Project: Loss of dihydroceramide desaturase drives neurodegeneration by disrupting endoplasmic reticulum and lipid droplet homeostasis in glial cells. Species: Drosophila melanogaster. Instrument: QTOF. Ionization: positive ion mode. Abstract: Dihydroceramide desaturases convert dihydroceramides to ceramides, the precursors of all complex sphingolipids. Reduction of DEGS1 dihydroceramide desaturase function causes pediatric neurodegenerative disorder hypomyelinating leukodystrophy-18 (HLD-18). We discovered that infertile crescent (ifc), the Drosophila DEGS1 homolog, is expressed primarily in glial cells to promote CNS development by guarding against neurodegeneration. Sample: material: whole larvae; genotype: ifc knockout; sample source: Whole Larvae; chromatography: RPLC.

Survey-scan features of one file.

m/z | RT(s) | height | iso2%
277.181 | 210 | 1.4e3 | -
105.954 | 211 | 6.5e3 | -
836.594 | 211 | 3.4e3 | 16
351.179 | 211 | 2.8e3 | -
258.279 | 211 | 5.9e3 | -
884.594 | 211 | 2.6e3 | -
455.385 | 213 | 8.6e3 | 7
379.257 | 213 | 4.3e3 | -
792.568 | 214 | 5.2e3 | 12
840.567 | 214 | 5.1e3 | 17
458.395 | 214 | 1.9e3 | -
395.233 | 214 | 1.8e3 | -
405.302 | 214 | 1.8e3 | -
357.275 | 214 | 4.2e3 | -
85.028 | 214 | 2.4e3 | -
429.303 | 214 | 2.2e3 | -
339.253 | 215 | 4.9e3 | -
390.883 | 215 | 1.8e3 | -
572.861 | 215 | 3.5e3 | -
91.055 | 215 | 1.4e3 | -
365.258 | 216 | 2.0e3 | -
343.258 | 216 | 2.0e3 | -
748.541 | 217 | 5.8e3 | 13
200.201 | 219 | 3.4e3 | -
365.263 | 219 | 1.9e3 | -
144.982 | 220 | 2.3e3 | -
492.283 | 221 | 2.5e3 | -
726.842 | 221 | 1.6e3 | -
131.962 | 221 | 1.6e3 | -
704.515 | 221 | 6.1e3 | 13
352.935 | 222 | 8.0e3 | -
431.348 | 222 | 2.1e3 | -
417.334 | 222 | 1.7e3 | -
580.137 | 222 | 1.4e3 | -
756.099 | 222 | 1.4e3 | -
88.040 | 223 | 4.9e3 | -
687.479 | 223 | 4.7e3 | 11
388.208 | 223 | 2.4e3 | -
542.185 | 223 | 2.4e3 | -
211.206 | 223 | 2.1e3 | -
445.303 | 223 | 1.5e3 | -
725.434 | 223 | 1.4e3 | -
470.310 | 223 | 1.3e3 | -
326.233 | 223 | 4.4e3 | -
402.296 | 223 | 3.9e3 | -
459.307 | 223 | 3.3e3 | -
564.169 | 223 | 3.1e3 | -
762.111 | 223 | 1.7e3 | -
445.364 | 224 | 7.1e3 | -
59.060 | 224 | 2.4e3 | -
170.118 | 224 | 1.4e3 | -
558.154 | 224 | 1.4e3 | -
660.489 | 224 | 6.7e3 | -
740.132 | 224 | 2.5e3 | -
311.258 | 224 | 2.2e3 | -
270.279 | 224 | 1.5e3 | -
198.953 | 225 | 7.5e3 | -
661.492 | 226 | 2.4e3 | -
748.823 | 226 | 2.1e3 | -
113.081 | 226 | 1.6e3 | -
528.899 | 226 | 1.7e3 | -
98.984 | 227 | 9.8e3 | -
354.277 | 227 | 5.9e3 | -
211.110 | 227 | 2.7e3 | -
258.279 | 228 | 2.4e3 | -
340.320 | 228 | 2.1e3 | -
80.973 | 228 | 2.0e3 | -
616.463 | 228 | 6.0e3 | 14
418.307 | 228 | 3.9e3 | -
136.063 | 228 | 1.9e3 | -
516.307 | 229 | 3.5e3 | -
142.118 | 229 | 2.2e3 | -
395.258 | 229 | 1.4e3 | -
550.879 | 231 | 4.0e3 | -
318.301 | 231 | 2.7e3 | -
492.282 | 231 | 2.6e3 | -
369.257 | 231 | 3.3e3 | -
383.327 | 231 | 2.7e3 | -
610.810 | 232 | 1.5e3 | -
572.437 | 232 | 5.4e3 | -
81.913 | 232 | 1.4e3 | -
946.768 | 232 | 1.4e3 | -
374.915 | 233 | 4.5e3 | -
512.416 | 234 | 1.5e3 | -
370.260 | 236 | 2.1e3 | -
111.074 | 236 | 1.5e3 | -
528.411 | 237 | 4.4e3 | -
443.381 | 237 | 2.3e3 | -
158.961 | 237 | 5.9e3 | -
247.227 | 237 | 2.9e3 | -
482.325 | 237 | 1.5e3 | -
417.331 | 238 | 5.1e3 | -
455.385 | 238 | 2.2e3 | -
148.061 | 239 | 8.9e3 | -
416.312 | 239 | 6.5e3 | -
473.322 | 239 | 6.0e3 | 11
102.055 | 239 | 4.4e3 | -
715.510 | 239 | 3.0e3 | -
490.338 | 239 | 1.5e3 | -
340.248 | 239 | 1.5e3 | -
